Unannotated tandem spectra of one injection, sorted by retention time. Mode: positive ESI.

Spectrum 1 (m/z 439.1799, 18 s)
weak [<20%] | 199.0613,232.0899,168.0343
strong [>20%] | 231.0854,167.0323

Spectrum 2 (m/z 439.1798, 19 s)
weak [<20%] | 199.0592,232.0900,213.0744,176.0703,152.0562
strong [>20%] | 231.0850,167.0330

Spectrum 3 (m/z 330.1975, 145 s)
weak [<20%] | 150.0618,77.0394,247.0184,105.0343,140.0707,277.1494,189.1150,300.1986,231.0639,210.0826,110.9826,197.0103,300.1125,110.0704,240.0606,281.1647,84.0831,202.0560,217.0045,71.0454,313.1368,136.0604,163.1163,220.1077,129.1038,158.0083,244.1681,153.0258,107.8698,112.0216,312.1194,162.1099,211.1470,232.0591,261.1295
strong [>20%] | 149.0608

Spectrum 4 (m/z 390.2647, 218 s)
weak [<20%] | 176.8202,127.0312,158.0984,245.0729,85.0780,184.0739,127.0984,190.1546,109.0665,267.0735,330.2452,137.1012,175.1168,314.1720,135.1138,139.0352,146.0981,245.1196,123.0834,128.0369,286.1801,143.0888,131.0527,149.1144,169.0656,208.1768,244.2035,156.1052,197.1081,254.0807,343.2046,101.0594,230.0409,118.0634,371.1075
strong [>20%] | 390.2639

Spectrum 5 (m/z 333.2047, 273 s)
weak [<20%] | 183.9644,208.9664,141.0914,109.1039,239.1378,185.0498,151.0627,234.1383,117.0591,121.1045,238.0846,153.0481,169.0983,97.0055,141.0725,225.0605,167.1189,223.0758,299.9097,77.0377,228.9780,164.1514,302.1031,177.1297,180.0437,198.9741,145.1027,199.1143,290.1349,271.8212,108.9773
strong [>20%] | 149.0613,105.0352,150.0625,149.0854

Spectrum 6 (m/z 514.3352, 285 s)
weak [<20%] | 312.1870,291.1581,123.0415,231.0912,303.1091,127.0312,387.2083,173.0814,258.1157,135.1138,311.0826,255.1098,218.1216,423.2097,327.1278,367.2079,292.1121,455.2771,185.0983,401.2267,359.1393,132.9849,295.0548,338.1926,123.1165,237.0335,381.0333,311.1807,320.2258,143.0887,277.9045,435.2952,261.0975,431.2444,466.1397
strong [>20%] | 514.3356

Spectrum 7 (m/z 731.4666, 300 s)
weak [<20%] | 375.2096,211.1065,336.2175,205.0906,595.1714,335.2168,566.0661,435.2823,413.2670,417.1730,465.2556,415.3521,431.2482,512.0079,215.1343,376.9620,183.0943,393.1741,317.0852,323.8354,184.0719,277.1824,659.4040,104.1186,391.2041,405.2203,421.2213,196.0544,86.0985,287.1221,401.2144,455.2046,109.1037,395.2070
strong [>20%] | 377.2292,378.2317

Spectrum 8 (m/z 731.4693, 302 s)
weak [<20%] | 405.2229,365.2258,221.0878,345.1846,417.2228,465.2428,377.1396,360.7720,390.2035,411.2020,429.2320,354.1462,555.7139,432.2437,530.2355,277.1063,291.1884,287.1794,331.1486,198.0775,422.9419,371.1262,367.2267,639.1898,404.8658,283.1346,360.0512,377.1934
strong [>20%] | 377.2303,421.2171,415.2468,375.2027,379.2440,378.2283,309.1815,376.2214

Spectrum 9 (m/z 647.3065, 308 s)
weak [<20%] | 332.0310,337.1091,270.0724,351.0466,263.2540,93.0698,369.0509,630.2941,647.2993,126.0329,252.0624,280.2696,303.0384,94.0633,288.0870,352.0425,434.3249,163.0679,370.0611,80.0606,176.9700,370.2612,245.2273,464.3385,202.2453
strong [>20%] | 368.0507,350.0403,262.2532

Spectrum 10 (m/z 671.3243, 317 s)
weak [<20%] | 390.0336,337.1063,234.1886,283.0225,375.2170,445.3431,510.2766,487.1516,439.9065,135.1183,216.1871,311.1631,205.2017,298.1803,626.4238,144.0676,128.0278,507.0411,361.2338,391.0195,153.0504,509.3444,215.1811,385.8833,399.1587,148.0168,561.3892,613.3041,645.4418,387.2209,634.2391,258.8570,355.1684,321.1621
strong [>20%] | 671.3245,509.2770

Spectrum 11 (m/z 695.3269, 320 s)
weak [<20%] | 305.1580,363.2118,237.1591,199.1114,370.9084,150.0894,207.1427,353.1486,362.2010,141.0771,176.1152,401.1073,435.0631,541.2044,335.2127,337.1054,191.0685,422.9383,204.0843,231.1064,231.1487,432.2359,298.1050,671.6403,249.1853,157.0653,216.1770,414.2190,565.3434,129.1030,203.0293,364.8958,109.0976
strong [>20%] | 695.3249,375.2142,533.2827

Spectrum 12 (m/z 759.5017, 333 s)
weak [<20%] | 393.2560,413.2249,387.2151,187.1460,417.2622,416.2528,487.1436,421.2357,415.2525,321.0468,698.3442,219.1712
strong [>20%] | 391.2455,392.2480

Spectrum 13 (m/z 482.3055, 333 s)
weak [<20%] | 332.0288,140.0686,186.0761,159.1049,295.1576,91.0540,258.1607,407.2219,415.0289,241.1957,467.2353,93.9677,222.9394,353.1750,390.7218,405.1507,114.0421,299.2080,173.0267,229.0713,279.1024,166.1645,272.1656,86.1061,213.0464,132.1063,257.1939,310.3121,341.0834,217.0780,243.9914,349.0518,289.1100
strong [>20%] | 184.0743,125.0105,393.1929

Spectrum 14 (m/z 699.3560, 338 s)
weak [<20%] | 537.3028,243.2056,421.1372,697.3424,363.2152,261.2188,317.2165,387.2133,328.2218,679.1152,101.0585,171.1179,97.0270,243.1381,437.1927,391.2482,185.1741,197.0914,375.2024,267.2163,97.1035,277.1595,147.1186,159.1147,334.0963,397.1955,503.5160,244.2154,294.0552,696.8368,535.2936,577.3070,319.2352,404.2865,333.1886
strong [>20%] | 699.3553

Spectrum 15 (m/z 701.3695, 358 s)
weak [<20%] | 359.2204,149.0587,337.2321,389.2241,373.2416,381.2019,362.2455,341.2043,641.3334,217.1599,377.2295,350.1912,699.3517,195.0845,185.0417,365.1270,390.2747,254.1013,383.1730,392.2450,311.2510,365.2300,412.2431,623.3344,161.1296,272.1129,189.1664,373.2034,150.0626,318.3896,365.1775
strong [>20%] | 337.1056,701.3669,338.1072,349.1990,389.2658

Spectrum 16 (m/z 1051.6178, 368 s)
weak [<20%] | 537.3522,542.3209,211.1158,353.2697,253.9274,533.3725,586.0767,516.3320,194.1198,263.2255,562.3707,442.1200,525.2823,131.8278,711.4225,399.2669,261.2197,538.3675,337.1067,510.7733,104.1027,219.2185,392.2242,569.3531,102.0664,553.5808,685.3872,180.1827,317.1534,547.0757,370.3083,447.2129,457.3417,584.3637
strong [>20%] | 537.3040,538.3058

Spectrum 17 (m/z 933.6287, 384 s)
weak [<20%] | 498.2408,518.3344,104.1088,568.3345,184.0762,103.0526,439.3011,478.3242,221.1175,498.3423,521.3796,539.2980,587.3081,266.3106,344.1959,500.1761,497.5788,716.4243,149.8776,212.0956,363.2344,365.1045,155.0118,265.9247,555.2859,458.0339,495.3775,624.3513,438.3015,534.3176,258.1189,502.3301
strong [>20%] | 496.3392,497.3401

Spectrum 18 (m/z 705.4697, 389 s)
weak [<20%] | 389.2595,184.0717,342.2168,379.2816,343.2091,397.2470,371.2143,337.1052,349.2357,371.1665,181.0934,364.2088,266.2134,349.2923,198.0973,350.2334,367.2042,428.2776,117.0741,359.2116,380.3741,317.2696,365.1417,703.4510,423.1646,235.1277,350.2595,359.2901,149.0974,213.1304,290.1371,341.1638
strong [>20%] | 387.2500,377.2309,388.2496,341.2086

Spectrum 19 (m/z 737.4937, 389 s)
weak [<20%] | 389.2291,421.2413,369.2433,387.2190,390.2366,458.4510,378.2487,139.8215,288.1709,177.1270,372.1640,400.2797,374.2734,392.2825,397.2300,383.3107,402.2706,606.2313,363.1852,399.2225,419.3240,93.9965,361.1878,455.2305,670.0544,269.9889
strong [>20%] | 387.2533,419.2747,371.2226,417.2620,373.2341,372.2230,184.0721,388.2517,306.2158,377.2285

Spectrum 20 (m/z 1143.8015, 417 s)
weak [<20%] | 777.5231,409.2354,778.5267,393.2389,413.2558
strong [>20%] | 411.2497,412.2535

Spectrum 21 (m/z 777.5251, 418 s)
weak [<20%] | 389.2696,409.2397,466.3262,400.2540,371.2535,411.3071,399.2568,395.2484,415.2777,415.1868,221.0793,415.2312,413.2274,759.4682,367.9171,410.2405,184.0719,403.2807,144.1036,180.0704,276.9413,123.1188,142.0114,193.1321,286.9980,257.1077,427.1719,369.2643,211.0549,281.2017,390.3010,313.1794
strong [>20%] | 411.2478,393.2379,394.2393,412.2520

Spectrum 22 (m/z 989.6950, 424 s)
weak [<20%] | 546.3544,466.3333,526.3667,547.3591,504.3517,470.4635,467.3414,815.0045,576.3086,230.1226,479.2610,401.2829,492.1801,359.2226,208.0050,510.3237,658.2524,537.3137,623.3144,516.2549,460.1812,105.1090,263.1866,431.2079,545.3935,783.0957,501.1909,507.3665,524.4731,564.2999,702.1896,679.2408,197.0804
strong [>20%] | 524.3718,525.3778,104.1075

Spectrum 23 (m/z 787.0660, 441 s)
weak [<20%] | 104.1085,473.2978,510.3935,530.3559,534.3782,86.0969
strong [>20%] | 532.3733,533.3780

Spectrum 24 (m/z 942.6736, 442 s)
weak [<20%] | 473.2972,104.1083,534.3787
strong [>20%] | 532.3734,533.3787

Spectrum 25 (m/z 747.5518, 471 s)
weak [<20%] | 384.2549,433.3004,747.5507,387.2781,184.0844,363.1814,164.9188,385.3228,384.8572,355.1761,434.2919,318.2156,369.1914,191.0217,303.1265,84.0397,418.2257,333.2249,403.2861,212.0378,131.0732,198.1980,244.8645,295.1880,371.2630,405.2303,172.9978,323.1422,389.2843,569.4865,323.0922,381.2417,296.8570
strong [>20%] | 385.2725,383.2564,386.2739

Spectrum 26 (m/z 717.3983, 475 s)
weak [<20%] | 385.2709,386.2774,299.1802,330.7584,226.9790,302.3137,139.0375,245.0698,349.1594,141.0701,280.7451,336.1360,387.2771,314.2777,457.2176,191.1454,428.2446,167.0803,405.2952,413.2203,166.9647,296.1827,321.2084,537.4836,336.2398,159.0822,197.1528,296.1287,307.1857,666.4010,372.0769,156.0207
strong [>20%] | 337.1057,403.2819,338.1089,404.2842

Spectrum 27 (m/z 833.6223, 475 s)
weak [<20%] | 385.2718,371.2559,386.2790,457.2876,405.2955,86.1005,349.1665,831.5701,62.9686,337.1076,349.2743,406.3395,410.8518,481.2600,363.2913,233.1192,555.1664,271.2249,831.4004,479.3171,207.9990,375.2307,422.2803,482.3782,197.0607,546.3821,606.5495,455.2984,602.1661,413.2769,296.1656,324.0433,393.2460
strong [>20%] | 403.2829,184.0743,404.2853

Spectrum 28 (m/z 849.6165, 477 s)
weak [<20%] | 473.2479,107.9731,381.9458,443.0558,385.2705,233.1153,472.3446,468.2966,335.1507,401.0515,767.4700,789.5103,425.7471,124.9806,421.2515,443.2274,322.6992,312.2055,400.2835,412.0613,202.1748,345.1516,419.2913,793.5313,808.0175,847.5462,748.2736,373.0744,421.3086,482.3638,208.1309,221.0909,465.3075
strong [>20%] | 403.2823,184.0745,404.2852

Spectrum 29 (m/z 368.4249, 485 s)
weak [<20%] | 193.0021,324.3152,137.1338,161.1396,191.0629,173.0553,195.0955,105.0712,151.0846,168.0890,124.9761,185.1416,342.1815,283.1616,145.1002,335.2999,246.1133,351.1006,175.0089,199.1674
strong [>20%] | 368.4256

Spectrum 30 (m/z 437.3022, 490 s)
weak [<20%] | 142.9533,149.1314,151.0407,251.1786,168.0762,197.1333,229.1193,120.0850,95.0847,358.0478,300.2092,157.1027,313.1722,385.2279,226.9460,283.1750,246.8656,358.1456,182.9331,224.1429,180.9971,252.1878,377.2790,234.1564,234.2234,227.1947,417.3197,248.1196,333.1668,432.3062,108.0496,361.1954,150.0675,158.1059,182.9520
strong [>20%] | 437.3054

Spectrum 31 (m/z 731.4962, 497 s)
weak [<20%] | 205.0853,385.2660,122.0733,386.3526,133.0834,285.1791,385.1891,731.4909,455.2436,206.0914,259.1133,209.0872,543.3976,318.0741,377.1094,347.2232,273.0911,489.3572,201.0432,615.1919,729.4470,417.0114,469.3301,291.2025,334.0820,383.2736,395.2768,686.4968,281.1685,325.1860,379.2558,687.4711,181.1230
strong [>20%] | 377.2440,378.2475,371.2614

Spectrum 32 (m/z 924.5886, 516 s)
weak [<20%] | 473.3222,444.1577,772.7892,497.3212,123.0439,258.9791,778.4636,920.1729,430.7912,463.1668,613.3743,339.1223,480.8247,685.4455,193.1571,470.1404,312.2411,659.4976,757.4269,759.7263,315.1633,582.2377,411.0821,423.1187,426.9915,429.7068,659.3342,674.4930,333.9914,601.4208,104.1088,420.0047,184.1479
strong [>20%] | 922.0131,924.5854,923.0100

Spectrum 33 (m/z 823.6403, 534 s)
weak [<20%] | 377.3133,224.0652,478.1684,421.3980,395.3184,789.3087,316.1974,145.0953,201.1951,298.1836,216.9370,184.0719,627.4190,198.8588,820.5793,356.2967,389.1976,604.8024,207.1196,553.2612,123.0436,393.0659,253.1449,289.1568,383.2908,411.2423,637.4519,435.2782,706.1019,785.1591,693.4661,233.0260,377.1821,415.2711
strong [>20%] | 393.2979,394.2994

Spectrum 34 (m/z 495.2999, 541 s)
weak [<20%] | 393.3010,208.9609,128.0642,155.0220,342.8592,190.1028,307.1353,167.0472,437.2434,363.1798,460.3308,243.8551,279.1558,305.2002,465.3771,282.8378,310.1408,226.9494,417.2311,425.2150,295.1579,233.0419,234.8936,444.3632,146.0695,307.1027,131.0849,185.1366,219.2067,181.1259,493.4249,339.1737,364.2057,490.8760,296.1559
strong [>20%] | 495.2979

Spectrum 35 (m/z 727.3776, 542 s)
weak [<20%] | 413.2670,725.6434,613.4825,266.2559,437.9458,163.1445,666.4685,264.0580,336.1782,353.2087,429.1960,587.3475,241.1217,349.2784,496.3023,353.9675,371.2113,548.4431,334.1512,336.7689,342.1342,281.0919,367.3113,408.3259,271.0944,313.1269,339.1105,124.9386,208.7827,329.1303,143.0866,294.0386,223.8932,272.8022
strong [>20%] | 337.1056,338.1075

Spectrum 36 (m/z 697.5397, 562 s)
weak [<20%] | 184.0722,348.2687,412.2436,171.0791,695.6210,234.2085,262.2588,321.3157,694.6089,179.8813,153.1467,315.1774,231.1098,342.7781,386.2278,268.1177,213.0031,372.0928,417.3284,520.6862,534.5068,280.2628,294.2159,237.2268,361.0977,480.3323,179.1505,224.1015,411.3118,373.0866,175.1355,177.1325
strong [>20%] | 349.2733,350.2772,293.2099,347.2602

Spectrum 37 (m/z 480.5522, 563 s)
weak [<20%] | 477.3619,184.0741,184.8893,258.2729,131.0758,200.9477,335.1189,219.0951,339.1666,256.2961,205.0800,250.8202,419.2030,242.8520,464.5412,269.1280,344.2263,104.1069,124.9942,200.2017,293.1738,158.9798,293.0887,337.1072,213.0149,456.9935,124.9983,166.9703,378.2690,177.0983,196.0774,423.2337,373.7438,378.0989,361.1623
strong [>20%] | 480.5516

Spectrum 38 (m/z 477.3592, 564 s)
strong [>20%] | 183.1030,142.9417,256.3025,163.1142,144.0609,469.0037,447.3436,129.0582,168.0328,107.0870,149.1391,365.1093,223.0614,347.7945,256.2675,335.2208,236.0833,242.8474,188.0284,248.0920,147.0201,196.7794,337.0968,420.2211,137.0990,190.0290,361.3134,363.1672,184.8907,203.0865,251.0533,401.3432,475.3402,341.0913,228.2751,271.3206

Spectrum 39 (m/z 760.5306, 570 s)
weak [<20%] | 696.4308,532.9270,184.0778,99.0465,315.0433,481.2825,484.2262,98.9832,247.9915,349.2795,115.0740,243.7929,499.2137,221.1179,408.1331,458.2772,742.4788,250.9113,256.8434,309.2801,167.0754,268.0005,522.6929,742.6521,595.3039,673.4299,252.2102,353.7843,446.2422,540.3915,698.5442,133.0883,150.9285,229.1136,284.8236
strong [>20%] | 760.5329

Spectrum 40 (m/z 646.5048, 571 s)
weak [<20%] | 329.1700,333.1056,334.1367,137.0991,174.0900,214.8347,105.0683,123.0439,206.0858,226.9493,349.3288,85.0653,208.8861,134.0670,230.1347,463.3602,481.3418,443.2156,197.0861,233.0266,295.2465,183.0598,291.8612,363.1971,270.2147,240.1257,307.2175,163.0938,167.0420,401.2671,401.9005,234.0138
strong [>20%] | 349.2754,350.2792,293.2058,337.1107

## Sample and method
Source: Porites
Mass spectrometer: maXis
Study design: Coral (Porites) samples were collected to allow 3D visualization of the coral metabolome.
Sample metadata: material: coral tissue
Dataset: 3D Coral Metabolomics
